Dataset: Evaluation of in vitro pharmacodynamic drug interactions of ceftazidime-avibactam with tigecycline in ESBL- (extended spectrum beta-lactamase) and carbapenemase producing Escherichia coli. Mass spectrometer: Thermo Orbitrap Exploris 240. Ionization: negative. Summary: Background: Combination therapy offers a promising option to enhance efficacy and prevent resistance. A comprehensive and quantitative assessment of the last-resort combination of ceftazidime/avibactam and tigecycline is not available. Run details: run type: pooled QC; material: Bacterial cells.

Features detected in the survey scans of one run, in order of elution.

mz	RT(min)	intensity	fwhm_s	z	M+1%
107.0365	1.75	5.2e5	3	-	-
145.0522	1.75	4.1e5	4	-	-
107.0445	1.75	3.7e5	4	-	-
131.0365	1.75	2.6e5	4	-	-
90.0098	1.75	1.8e5	7	-	-
180.0338	1.76	5.8e5	4	-	-
194.9061	1.76	2.0e5	44	-	-
285.1458	1.76	1.9e5	6	-	-
167.8369	1.78	1.9e6	5	-	-
145.0872	1.78	1.3e5	18	-	-
315.0949	1.78	1.0e5	5	-	-
65.0146	1.79	2.1e6	7	-	-
155.8744	1.79	6.4e5	3	-	-
157.8726	1.79	2.0e5	3	-	-
179.9189	1.79	1.4e5	3	-	-
61.9884	1.80	1.8e6	7	-	-
226.9461	1.80	1.2e5	2	-	-
275.0115	1.81	4.6e5	3	-	-
277.0095	1.81	1.6e5	3	-	-
141.0171	1.82	9.8e5	16	-	-
233.1046	1.82	2.1e5	6	-	-
254.2209	1.82	1.1e5	46	-	-
173.0836	1.83	2.7e5	4	-	-
159.0679	1.83	2.5e5	4	-	-
185.0833	1.83	1.2e5	4	-	-
252.1006	1.83	1.1e5	4	-	-
61.0182	1.85	2.0e6	7	-	-
271.1665	1.86	1.0e5	12	-	-
107.0446	1.87	3.2e5	6	-	-
253.2175	1.88	5.7e5	73	-	-
203.0352	1.88	3.9e5	4	-	-
267.2332	1.88	1.4e5	68	-	-
100.9337	1.88	1.4e5	5	-	-
202.0273	1.88	1.2e5	3	-	-
267.0924	1.88	1.0e5	6	-	-
136.8634	1.89	8.5e5	10	-	-
232.7641	1.89	3.3e5	15	-	-
214.1451	1.89	1.1e5	9	-	-
145.0522	1.90	3.9e5	4	-	-
131.0365	1.90	1.9e5	3	-	-
148.0519	1.90	1.9e5	4	-	-
61.9884	1.91	1.9e6	5	-	-
141.0171	1.91	1.0e6	21	-	-
405.2363	1.92	2.1e5	8	-	-
403.1842	1.92	1.3e5	18	-	-
174.8295	1.92	1.1e5	32	-	-
170.8335	1.94	5.7e5	31	-	-
155.0020	1.94	4.8e5	19	-	-
182.9218	1.94	3.2e5	32	-	-
208.9348	1.94	1.6e5	22	-	-
342.2404	1.95	4.3e5	8	1	21
172.8303	1.95	2.6e5	32	-	-
232.9249	1.95	1.3e5	59	-	-
134.8663	1.96	5.8e5	14	-	-
168.8365	1.96	3.6e5	32	-	-
378.2173	1.96	2.1e5	6	1	20
156.9125	1.96	1.3e5	34	-	-
171.8320	1.97	8.0e5	37	-	-
173.8293	1.97	2.6e5	38	-	-
65.0146	1.98	2.0e6	18	-	-
376.1653	1.98	1.5e5	17	-	-
122.0362	1.98	1.3e5	13	-	-
66.0098	1.98	1.1e5	3	-	-
390.1809	1.98	9.9e4	7	-	-
61.0182	2.00	2.0e6	8	-	-
180.9238	2.00	8.6e5	55	-	-
167.8369	2.01	2.1e6	13	-	-
136.8634	2.05	7.2e5	7	-	-
194.8559	2.05	2.8e5	27	-	-
194.9740	2.06	1.0e6	7	-	-
205.9377	2.06	4.6e5	45	-	-
171.0679	2.06	4.0e5	7	1	8
196.9722	2.06	4.0e5	9	-	-
227.9842	2.06	2.8e5	18	-	-
159.0679	2.06	2.5e5	12	-	-
277.0096	2.06	2.2e5	2	-	-
198.0788	2.06	2.0e5	6	-	-
251.9954	2.06	1.4e5	11	-	-
229.9824	2.06	1.1e5	17	-	-
177.0784	2.06	1.1e5	12	-	-
312.7315	2.06	9.9e4	6	-	-
61.9884	2.07	1.9e6	11	-	-
186.0788	2.07	2.7e5	8	-	-
204.9349	2.07	2.3e5	11	-	-
172.0631	2.07	2.0e5	6	-	-
175.0628	2.07	1.6e5	7	-	-
200.0944	2.07	1.5e5	7	-	-
189.0784	2.07	1.3e5	7	-	-
185.0835	2.07	1.1e5	6	-	-
183.0679	2.07	1.1e5	7	-	-
237.0897	2.07	9.8e4	6	-	-
167.8369	2.09	1.9e6	2	-	-
107.0365	2.09	4.6e5	6	-	-
132.0569	2.09	4.0e5	13	-	-
145.0522	2.09	3.7e5	6	-	-
120.0569	2.09	2.8e5	10	-	-
133.0522	2.09	2.7e5	6	-	-
130.0413	2.09	2.6e5	9	-	-
131.0365	2.09	2.3e5	4	-	-
65.9986	2.09	2.1e5	7	-	-
148.0519	2.09	1.7e5	15	-	-
110.0361	2.09	1.6e5	6	-	-
123.0566	2.09	1.6e5	13	-	-
134.0362	2.09	1.6e5	13	-	-
105.0460	2.09	1.6e5	13	-	-
147.0678	2.09	1.5e5	13	-	-
150.0675	2.09	1.4e5	13	-	-
116.0256	2.09	1.3e5	5	-	-
96.0568	2.09	1.1e5	3	-	-
90.0099	2.09	9.9e4	2	-	-
196.8532	2.10	1.8e5	24	-	-
124.9915	2.11	1.2e6	2	-	-
173.0835	2.12	2.1e5	7	-	-
213.0897	2.12	1.6e5	7	-	-
225.0897	2.12	1.4e5	6	-	-
223.0741	2.12	1.3e5	2	-	-
184.0631	2.12	1.1e5	7	-	-
212.0944	2.12	1.0e5	6	-	-
252.1005	2.12	9.8e4	6	-	-
203.9397	2.13	1.0e6	54	1	5
275.0114	2.13	6.1e5	7	-	-
136.0518	2.13	1.9e5	12	-	-
207.9350	2.13	1.4e5	22	-	-
134.0726	2.13	1.3e5	12	-	-
206.9330	2.13	1.2e5	7	-	-
61.0182	2.14	1.9e6	2	-	-
143.0716	2.14	1.7e5	10	-	-
480.2027	2.15	2.5e5	4	1	15
209.9692	2.15	2.2e5	4	-	-
466.1870	2.15	2.0e5	4	1	19
245.8452	2.15	2.0e5	36	-	-
65.0146	2.16	1.0e6	3	-	-
136.8634	2.16	7.7e5	5	-	-
230.7665	2.16	3.1e5	11	-	-
234.7617	2.16	2.8e5	11	-	-
184.9190	2.16	1.3e5	36	-	-
354.2041	2.16	1.1e5	9	-	-
236.7593	2.16	1.0e5	11	-	-
497.1678	2.16	9.8e4	14	-	-
248.0802	2.18	1.8e5	14	2	33
61.0182	2.19	2.0e6	3	-	-
165.0229	2.19	9.8e4	6	-	-
247.8432	2.21	2.2e5	34	-	-
167.8369	2.22	1.7e6	5	-	-
146.9662	2.23	2.9e5	18	-	-
136.8634	2.24	7.6e5	5	-	-
126.9531	2.24	2.7e5	4	-	-
115.0402	2.25	6.4e5	7	1	6
65.0146	2.26	1.5e6	6	-	-
131.0366	2.26	1.8e5	3	-	-
90.0099	2.26	1.0e5	5	-	-
134.0474	2.32	1.2e6	9	1	6
231.9459	2.32	4.2e5	9	1	6
136.8634	2.33	7.4e5	4	-	-
197.0431	2.33	1.1e5	8	-	-
243.1716	2.34	2.9e5	13	1	14
121.0297	2.34	2.2e5	38	-	-
157.0523	2.35	2.4e5	8	-	-
65.0146	2.36	1.3e6	11	-	-
145.0522	2.36	4.0e5	9	1	6
107.0365	2.36	3.8e5	6	-	-
107.0446	2.36	3.6e5	4	-	-
132.0569	2.36	3.6e5	9	-	-
130.0413	2.36	3.3e5	3	-	-
159.0679	2.36	2.4e5	8	-	-
147.0679	2.36	1.6e5	6	-	-
134.0726	2.36	1.4e5	6	-	-
150.0675	2.36	1.3e5	8	-	-
114.9365	2.36	1.3e5	9	-	-
138.0675	2.36	1.1e5	9	-	-
144.0569	2.36	1.1e5	6	-	-
116.0256	2.36	1.0e5	3	-	-
61.0182	2.37	1.9e6	7	-	-
131.0716	2.38	3.2e5	26	-	-
121.0297	2.38	2.2e5	2	-	-
61.0183	2.39	1.9e6	3	-	-
136.8634	2.39	9.3e5	5	-	-
138.8603	2.39	1.7e5	61	-	-
82.9542	2.40	1.5e6	2	-	-
329.0856	2.40	3.7e5	10	1	11
84.9513	2.41	9.0e5	3	-	-
302.0664	2.41	8.3e5	10	1	12
266.0897	2.41	4.5e5	8	-	-
326.1110	2.42	1.2e6	8	1	14
312.0953	2.42	3.8e5	8	1	15
155.0020	2.44	4.9e5	19	-	-
167.9320	2.44	2.5e5	6	-	-
424.1500	2.44	1.7e5	5	1	23
61.0182	2.45	2.0e6	4	-	-
134.8662	2.45	5.7e5	5	-	-
163.9085	2.45	2.0e5	2	-	-
350.0515	2.45	1.7e5	5	-	-
188.8978	2.45	1.2e5	4	-	-
61.9884	2.53	1.9e6	6	-	-
133.9919	2.53	9.9e5	6	1	4
146.9662	2.53	3.4e5	19	-	-
194.9740	2.55	8.0e5	15	-	-
275.0115	2.55	4.4e5	7	-	-
196.9722	2.55	3.5e5	19	-	-
277.0096	2.55	1.9e5	4	-	-
170.8335	2.58	3.7e5	13	-	-
264.0299	2.58	2.2e5	6	-	-
173.0837	2.60	9.9e4	4	-	-
146.9662	2.61	4.3e5	5	-	-
61.0182	2.62	1.9e6	4	-	-
136.8634	2.62	9.5e5	12	-	-
94.9951	2.63	1.5e5	8	-	-
61.9884	2.66	2.2e6	8	-	-
61.0182	2.66	1.9e6	10	-	-
145.0522	2.69	2.1e5	3	-	-
61.0182	2.72	2.0e6	8	-	-
65.0146	2.73	1.5e6	18	-	-
73.0296	2.75	1.0e6	11	-	-
340.1883	2.75	6.5e5	9	1	18
145.0522	2.75	3.5e5	4	-	-
376.1652	2.75	1.7e5	9	1	20
60.0173	2.75	1.0e5	4	-	-
243.0624	2.76	2.2e6	8	1	9
279.0391	2.76	1.7e6	9	1	8
403.1842	2.76	3.0e5	8	1	21
334.9902	2.76	1.2e5	11	1	15
65.0146	2.77	2.0e6	11	-	-
109.0409	2.77	9.9e5	5	1	6
107.0365	2.77	7.2e5	3	-	-
91.0303	2.77	6.9e5	7	-	-
132.0569	2.77	6.0e5	3	1	6
124.0518	2.77	5.5e5	5	-	-
130.0413	2.77	4.4e5	4	-	-
92.0255	2.77	3.9e5	7	-	-
131.0365	2.77	3.7e5	2	-	-
120.0569	2.77	3.6e5	4	-	-
133.0522	2.77	3.4e5	4	-	-
118.0413	2.77	3.3e5	4	-	-
171.0679	2.77	3.2e5	9	1	11
157.0523	2.77	3.1e5	6	1	11
186.0788	2.77	2.8e5	7	-	-
65.9986	2.77	2.8e5	2	-	-
159.0679	2.77	2.8e5	7	-	-
148.0519	2.77	2.5e5	4	-	-
163.0628	2.77	2.4e5	10	-	-
136.0518	2.77	2.4e5	4	-	-
66.0099	2.77	2.4e5	2	-	-
82.0299	2.77	2.3e5	5	-	-
90.0099	2.77	2.2e5	3	-	-
122.0362	2.77	2.2e5	4	-	-
134.0362	2.77	2.1e5	4	-	-
123.0566	2.77	2.0e5	5	-	-
147.0679	2.77	2.0e5	4	-	-
105.0460	2.77	2.0e5	5	-	-
114.9365	2.77	1.9e5	2	-	-
121.0522	2.77	1.8e5	8	-	-
138.0675	2.77	1.8e5	3	-	-
67.0303	2.77	1.8e5	2	-	-
172.0631	2.77	1.6e5	7	-	-
116.0256	2.77	1.6e5	4	-	-
110.0361	2.77	1.6e5	5	-	-
144.0569	2.77	1.5e5	3	-	-
134.0726	2.77	1.5e5	5	-	-
150.0675	2.77	1.5e5	5	-	-
107.0253	2.77	1.5e5	4	-	-
104.0256	2.77	1.3e5	4	-	-
96.0569	2.77	1.3e5	5	-	-
173.0836	2.77	1.2e5	7	-	-
81.0459	2.77	9.7e4	8	-	-
379.1016	2.78	3.1e5	7	1	15
121.0297	2.79	1.1e6	11	1	8
232.9299	2.79	6.9e5	11	1	6
293.0520	2.79	5.2e5	9	1	13
309.0260	2.79	3.0e5	9	-	-
217.0345	2.79	1.3e5	12	-	-
332.9920	2.80	3.3e5	11	1	10
136.0284	2.80	1.1e5	9	-	-
194.9739	2.81	7.2e5	8	-	-
220.0090	2.81	2.6e5	13	-	-
198.0788	2.81	1.4e5	7	-	-
213.0897	2.81	1.2e5	9	-	-
189.0785	2.81	1.2e5	6	-	-
225.0897	2.81	1.1e5	6	-	-
235.9830	2.81	1.0e5	10	-	-
145.0522	2.82	3.4e5	3	-	-
71.0139	2.82	1.5e5	16	-	-
314.2089	2.82	1.5e5	9	-	-
115.0039	2.83	2.7e5	12	-	-
61.0183	2.84	1.9e6	4	-	-
157.0522	2.85	1.5e5	4	-	-
158.9393	2.85	1.0e5	83	-	-
129.0196	2.87	1.4e5	17	-	-
61.0182	2.88	2.0e6	14	-	-
73.0296	2.89	8.9e5	11	-	-
136.8634	2.89	8.4e5	4	-	-
110.9759	2.89	2.4e5	6	-	-
136.8634	2.93	9.4e5	8	-	-
146.9662	2.93	5.3e5	11	-	-
101.0246	2.93	1.6e5	13	-	-
141.0171	2.95	1.0e6	114	-	-
203.9397	2.96	9.2e5	12	-	-
109.0409	2.96	7.2e5	3	-	-
107.0365	2.96	3.9e5	6	-	-
132.0569	2.96	3.9e5	4	-	-
145.0522	2.96	3.9e5	4	-	-
107.0446	2.96	3.2e5	6	-	-
227.9843	2.96	2.7e5	12	-	-
157.0523	2.96	2.5e5	3	-	-
130.0413	2.96	2.5e5	4	-	-
133.0522	2.96	2.3e5	8	-	-
82.0299	2.96	1.9e5	9	-	-
65.9986	2.96	1.6e5	8	-	-
148.0519	2.96	1.3e5	8	-	-
173.0836	2.96	1.3e5	3	-	-
138.0675	2.96	1.2e5	8	-	-
134.0726	2.96	1.2e5	4	-	-
207.9350	2.96	1.2e5	12	-	-
229.9824	2.96	1.2e5	12	-	-
194.9740	2.97	9.5e5	4	-	-
275.0115	2.97	6.4e5	4	-	-
171.0679	2.97	4.3e5	3	-	-
277.0096	2.97	2.5e5	4	-	-
159.0679	2.97	2.4e5	3	-	-
213.0897	2.97	1.9e5	3	-	-
198.0788	2.97	1.7e5	3	-	-
172.0982	2.97	1.4e5	9	-	-
206.9328	2.97	1.2e5	4	-	-
175.0628	2.97	1.2e5	3	-	-
184.0631	2.97	1.1e5	4	-	-
189.0785	2.97	1.1e5	3	-	-
162.0676	2.97	9.9e4	3	-	-
182.9218	2.99	3.2e5	42	-	-
169.8340	3.00	9.5e5	12	-	-
171.8321	3.00	3.4e5	11	-	-
174.8295	3.00	1.0e5	12	-	-
167.8370	3.01	1.0e6	12	-	-
170.8335	3.01	5.9e5	12	-	-
229.1560	3.01	5.6e5	19	-	-
168.8365	3.01	3.5e5	12	-	-
172.8304	3.01	2.7e5	13	-	-
173.8293	3.01	1.3e5	11	-	-
83.0252	3.02	1.4e6	7	-	-
194.9740	3.02	9.8e5	7	-	-
109.0409	3.02	4.5e5	6	-	-
196.9722	3.02	4.1e5	7	-	-
277.0096	3.02	2.7e5	7	-	-
145.0522	3.02	2.4e5	2	-	-
157.0523	3.02	2.2e5	7	-	-
251.9955	3.02	1.4e5	12	-	-
61.0182	3.05	1.9e6	5	-	-
65.0146	3.06	8.3e5	4	-	-
145.0523	3.06	2.4e5	2	-	-
73.0296	3.07	9.0e5	5	-	-
275.0115	3.09	6.7e5	7	1	11
198.0788	3.09	2.0e5	4	-	-
213.0897	3.09	1.7e5	6	-	-
312.7313	3.09	1.5e5	4	-	-
225.0897	3.09	1.5e5	5	-	-
314.7293	3.09	1.2e5	4	-	-
237.0897	3.09	1.2e5	4	-	-
107.0446	3.10	2.3e5	2	-	-
61.0182	3.12	2.0e6	7	-	-
134.8663	3.12	5.8e5	23	-	-
232.7641	3.13	1.2e6	8	-	-
230.7665	3.13	8.0e5	9	-	-
234.7617	3.13	7.6e5	8	-	-
197.8524	3.13	7.3e5	12	-	-
195.8555	3.13	6.4e5	11	-	-
247.8433	3.13	3.2e5	43	-	-
245.8452	3.13	3.1e5	42	-	-
236.7592	3.13	2.4e5	9	-	-
356.1722	3.13	2.0e5	14	-	-
199.8494	3.13	1.9e5	12	1	17
162.9401	3.13	1.5e5	8	-	-
199.8514	3.13	1.5e5	11	-	-
243.8995	3.14	1.5e6	7	-	-
245.8950	3.14	5.4e5	7	-	-
222.8745	3.14	3.9e5	7	-	-
224.8714	3.14	3.2e5	7	-	-
161.8849	3.14	2.7e5	6	-	-
240.9023	3.14	1.5e5	7	-	-
433.8472	3.14	1.3e5	7	-	-
159.8871	3.15	8.1e5	8	-	-
186.9060	3.15	1.9e5	8	-	-
209.9493	3.15	1.7e5	7	-	-
226.8703	3.15	1.3e5	7	-	-
65.0146	3.17	1.2e6	11	-	-
109.0409	3.17	6.5e5	4	-	-
196.9722	3.17	5.2e5	4	-	-
91.0303	3.17	4.2e5	5	1	5
171.0679	3.17	4.0e5	4	-	-
124.0518	3.17	3.7e5	4	-	-
145.0522	3.17	3.7e5	4	-	-
132.0569	3.17	3.4e5	4	-	-
107.0365	3.17	3.3e5	4	-	-
186.0788	3.17	3.0e5	4	-	-
130.0413	3.17	2.9e5	2	-	-
204.9349	3.17	2.9e5	4	-	-
92.0255	3.17	2.3e5	4	-	-
133.0522	3.17	2.3e5	4	-	-
120.0569	3.17	1.9e5	4	-	-
131.0365	3.17	1.9e5	2	-	-
118.0413	3.17	1.9e5	4	-	-
312.7313	3.17	1.7e5	2	-	-
110.0361	3.17	1.6e5	4	-	-
